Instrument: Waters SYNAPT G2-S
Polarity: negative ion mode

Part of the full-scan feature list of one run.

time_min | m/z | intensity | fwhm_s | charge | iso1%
14.07 | 438.849 | 6.3e2 | 5 | - | -
14.07 | 278.914 | 6.1e2 | 9 | - | -
14.07 | 456.860 | 5.4e2 | 5 | - | -
14.07 | 450.842 | 5.0e2 | 7 | - | -
14.07 | 530.823 | 5.0e2 | 15 | - | -
14.07 | 590.793 | 4.8e2 | 4 | - | -
14.07 | 522.804 | 4.5e2 | 5 | - | -
14.07 | 524.845 | 4.4e2 | 12 | - | -
14.07 | 291.883 | 4.1e2 | 18 | - | -
14.07 | 294.884 | 3.6e2 | 16 | - | -
14.07 | 292.890 | 3.5e2 | 11 | - | -
14.09 | 440.888 | 2.3e3 | 7 | - | -
14.09 | 324.863 | 1.7e3 | 7 | - | -
14.09 | 444.864 | 1.5e3 | 6 | - | -
14.09 | 372.900 | 1.4e3 | 14 | - | -
14.09 | 508.875 | 1.2e3 | 8 | - | -
14.09 | 512.851 | 9.5e2 | 11 | - | -
14.09 | 376.878 | 9.1e2 | 13 | - | -
14.09 | 164.927 | 6.4e2 | 13 | - | -
14.09 | 638.833 | 6.3e2 | 8 | - | -
14.09 | 506.834 | 6.0e2 | 9 | - | -
14.09 | 644.850 | 5.9e2 | 9 | - | -
14.09 | 574.822 | 5.1e2 | 5 | - | -
14.09 | 388.873 | 4.4e2 | 6 | - | -
14.09 | 86.977 | 4.4e2 | 21 | - | -
14.09 | 544.789 | 4.2e2 | 9 | - | -
14.09 | 218.982 | 4.0e2 | 16 | - | -
14.12 | 378.917 | 2.3e3 | 21 | 1 | 10
14.12 | 310.930 | 2.0e3 | 19 | - | -
14.12 | 576.861 | 7.9e2 | 6 | - | -
14.12 | 178.949 | 5.9e2 | 18 | - | -
14.12 | 580.835 | 5.0e2 | 6 | - | -
14.12 | 354.897 | 4.4e2 | 13 | - | -
14.14 | 292.926 | 7.3e2 | 8 | - | -
14.14 | 382.894 | 5.2e2 | 18 | - | -
14.15 | 248.901 | 4.2e2 | 9 | - | -
14.15 | 664.794 | 3.5e2 | 14 | - | -
14.19 | 582.879 | 5.5e2 | 11 | - | -
14.21 | 518.868 | 7.0e2 | 15 | - | -
14.22 | 514.892 | 1.1e3 | 15 | - | -
